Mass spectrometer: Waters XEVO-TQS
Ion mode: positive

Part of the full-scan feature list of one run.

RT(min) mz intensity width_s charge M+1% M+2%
3.41 88.083 2.8e6 6 - - -
3.43 96.276 3.1e6 38 - - -
3.44 143.896 3.2e6 18 - - -
3.46 98.132 3.3e6 15 - - -
3.46 141.015 3.0e6 20 - - -
3.46 144.088 2.8e6 19 - - -
3.46 191.003 2.5e6 7 - - -
3.48 148.376 3.6e6 19 - - -
3.48 283.235 2.9e6 14 - - -
3.48 145.176 2.8e6 12 - - -
3.48 172.954 2.3e6 8 - - -
3.49 301.284 3.5e6 7 - - -
3.49 140.951 3.1e6 25 - - -
3.51 85.011 3.6e6 22 - - -
3.51 149.528 2.6e6 5 - - -
3.51 191.131 2.4e6 8 - - -
3.51 507.893 2.4e6 9 - - -
3.53 199.004 3.4e6 24 - - -
3.53 133.591 2.5e6 8 - - -
3.54 123.606 3.7e6 27 - - -
3.54 95.444 3.6e6 80 - - -
3.54 183.387 3.1e6 9 - - -
3.54 218.717 3.0e6 16 - - -
3.56 97.620 3.5e6 28 - - -
3.56 144.472 3.3e6 21 - - -
3.56 140.887 3.1e6 14 - - -
3.56 140.695 2.8e6 10 - - -
3.56 256.609 2.4e6 8 - - -
3.58 193.243 3.3e6 8 - - -
3.58 130.070 2.5e6 17 - - -
3.59 140.375 3.5e6 25 - - -
3.59 95.380 2.5e6 16 - - -
3.61 161.497 3.6e6 33 - - -
3.61 115.733 3.1e6 4 - - -
3.61 121.430 3.0e6 14 - - -
3.61 60.497 2.9e6 7 - - -
3.61 144.600 2.6e6 16 - - -
3.63 282.787 3.7e6 35 - - -
3.63 97.236 3.6e6 19 - - -
3.63 177.306 3.3e6 17 - - -
3.63 98.196 3.2e6 8 - - -
3.63 172.826 3.1e6 11 - - -
3.63 133.911 3.1e6 10 - - -
3.63 149.656 3.0e6 22 - - -
3.63 134.103 2.9e6 9 - - -
3.63 219.038 2.9e6 6 - - -
3.63 193.307 2.6e6 6 - - -
3.64 200.220 3.4e6 7 - - -
3.64 219.102 2.7e6 9 - - -
3.66 199.388 3.5e6 11 - - -
3.66 87.827 3.3e6 15 - - -
3.66 116.181 2.9e6 9 - - -
3.66 194.140 2.8e6 10 - - -
3.66 226.782 2.7e6 8 - - -
3.66 142.423 2.6e6 9 - - -
3.68 198.876 3.4e6 18 - - -
3.69 99.284 3.5e6 29 - - -
3.69 149.592 3.4e6 7 - - -
3.69 160.089 2.7e6 7 - - -
3.69 191.323 2.6e6 6 - - -
3.71 218.846 3.8e6 16 - - -
3.71 141.399 3.3e6 31 - - -
3.71 162.265 3.2e6 4 - - -
3.71 218.782 2.8e6 13 - - -
3.71 133.655 2.4e6 10 - - -
3.73 110.485 3.8e6 10 - - -
3.73 124.182 3.6e6 20 - - -
3.73 97.684 3.6e6 42 - - -
3.73 115.989 3.5e6 9 - - -
3.73 115.925 3.3e6 8 - - -
3.73 130.006 3.1e6 16 - - -
3.73 127.638 3.1e6 23 - - -
3.74 59.345 3.5e6 13 - - -
3.74 122.326 3.2e6 20 - - -
3.74 134.039 3.1e6 6 - - -
3.74 101.780 3.1e6 10 - - -
3.74 88.147 2.3e6 4 - - -
3.76 112.853 3.5e6 8 - - -
3.76 278.882 3.4e6 11 - - -
3.76 148.376 3.3e6 8 - - -
3.78 163.353 3.7e6 23 - - -
3.78 160.409 2.8e6 10 - - -
3.79 117.461 3.2e6 6 - - -
3.79 198.620 3.1e6 26 - - -
3.79 140.695 2.9e6 8 - - -
3.79 164.377 2.9e6 15 - - -
3.79 227.102 2.4e6 15 - - -
3.81 87.955 3.4e6 20 - - -
3.81 144.536 3.2e6 11 - - -
3.81 198.940 3.2e6 14 - - -
3.81 145.112 3.0e6 12 - - -
3.83 164.249 3.6e6 34 - - -
3.83 134.103 3.4e6 10 - - -
3.83 198.876 3.2e6 17 - - -
3.83 97.556 3.0e6 8 - - -
3.83 150.040 2.6e6 6 - - -
3.84 118.229 3.3e6 8 - - -
3.84 191.323 2.6e6 6 - - -
3.86 141.079 3.4e6 14 - - -
3.86 143.896 3.4e6 19 - - -
